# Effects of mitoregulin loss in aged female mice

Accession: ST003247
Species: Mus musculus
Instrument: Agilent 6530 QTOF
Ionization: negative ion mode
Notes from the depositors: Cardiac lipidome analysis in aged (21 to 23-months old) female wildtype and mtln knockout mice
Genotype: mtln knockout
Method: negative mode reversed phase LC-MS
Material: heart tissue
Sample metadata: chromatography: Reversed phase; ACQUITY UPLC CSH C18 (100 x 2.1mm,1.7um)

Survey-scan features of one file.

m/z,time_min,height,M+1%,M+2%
1499.0,12.73,3.4e2,-,-
748.5,12.73,2.4e2,-,-
792.5,12.79,3.5e2,-,-
1526.0,12.86,3.3e2,-,-
778.6,12.88,2.3e2,-,-
830.6,12.92,2.7e2,-,-
855.6,12.95,2.5e2,-,-
231.9,13.06,3.9e2,-,-
1165.9,13.06,3.1e2,-,-
1165.4,13.07,3.9e2,-,-
726.5,13.09,3.9e2,-,-
739.0,13.09,3.8e2,-,-
1500.0,13.09,3.6e2,95,-
738.5,13.11,4.9e2,-,-
763.5,13.11,3.9e2,-,-
830.6,13.11,2.3e2,-,-
855.6,13.20,2.3e2,-,-
805.6,13.24,2.7e2,-,-
778.6,13.30,2.9e2,-,-
830.6,13.33,2.6e2,-,-
1450.0,13.39,2.8e2,-,-
1454.0,13.43,4.4e2,93,-
130.0,13.52,5.4e2,-,-
585.3,13.55,4.4e2,-,-
179.1,13.56,4.7e2,-,-
378.3,13.56,3.8e2,-,-
103.0,13.56,2.7e2,-,-
249.0,13.57,4.5e2,-,-
175.0,13.59,2.8e2,-,-
491.4,13.61,2.8e2,-,-
976.8,13.64,3.7e2,-,-
1404.0,13.74,3.5e2,80,-
194.9,13.93,4.7e2,-,-
175.0,13.97,3.8e2,-,-
585.3,13.97,3.0e2,-,-
233.0,14.00,3.1e2,-,-
788.5,14.00,2.7e2,-,-
179.1,14.01,5.3e2,-,-
405.3,14.02,3.6e2,-,-
379.3,14.03,3.8e2,-,-
491.4,14.03,3.2e2,-,-
378.3,14.04,4.3e2,-,-
119.0,14.04,3.2e2,-,-
792.5,14.04,2.6e2,-,-
103.0,14.06,3.6e2,-,-
311.2,14.16,2.5e2,-,-
194.9,14.17,4.9e2,-,-
774.5,14.26,3.3e2,-,-
380.7,14.26,3.3e2,-,-
788.5,14.27,3.1e2,-,-
766.5,14.27,2.6e2,-,-
325.2,14.32,2.6e2,-,-
311.2,14.34,3.1e2,-,-
119.0,14.36,2.9e2,-,-
249.0,14.40,4.6e2,-,-
491.4,14.40,3.0e2,-,-
103.0,14.44,3.6e2,-,-
194.9,14.51,3.6e2,-,-
986.9,14.53,4.7e2,-,-
262.9,14.55,3.1e2,-,-
748.5,14.57,2.7e2,-,-
932.9,14.58,4.7e2,-,-
379.3,14.58,4.0e2,-,-
778.6,14.58,3.7e2,-,-
805.6,14.68,3.1e2,-,-
855.6,14.71,4.2e2,-,-
853.6,14.71,3.1e2,-,-
839.7,14.72,3.3e2,-,-
874.6,14.72,3.3e2,-,-
778.6,14.72,3.0e2,-,-
772.5,14.73,3.8e2,-,-
789.5,14.73,3.4e2,-,-
876.6,14.73,3.4e2,84,-
834.6,14.73,3.2e2,-,-
841.7,14.73,2.6e2,-,-
830.6,14.74,4.5e2,-,-
865.7,14.77,3.3e2,-,-
100.9,14.80,3.2e2,-,-
879.7,14.83,3.6e2,-,-
149.0,14.83,2.9e2,-,-
881.8,14.87,4.1e2,-,-
867.7,14.87,3.3e2,-,-
895.8,14.89,3.9e2,-,-
893.8,14.89,3.5e2,-,-
907.8,14.89,3.4e2,-,-
869.8,14.89,3.0e2,-,-
883.8,14.90,3.5e2,-,-
921.8,14.91,3.6e2,-,-
919.8,14.91,2.7e2,-,-
909.8,14.92,3.8e2,-,-
897.8,14.92,3.2e2,-,-
905.8,14.92,3.2e2,-,-
197.8,14.92,2.7e2,-,-
933.8,14.93,2.7e2,-,-
162.8,14.93,2.7e2,-,-
923.8,14.96,3.3e2,-,-
160.8,14.97,3.2e2,-,-
252.8,14.99,2.5e2,-,-
935.8,15.02,3.1e2,-,-
951.8,15.04,3.5e2,-,-
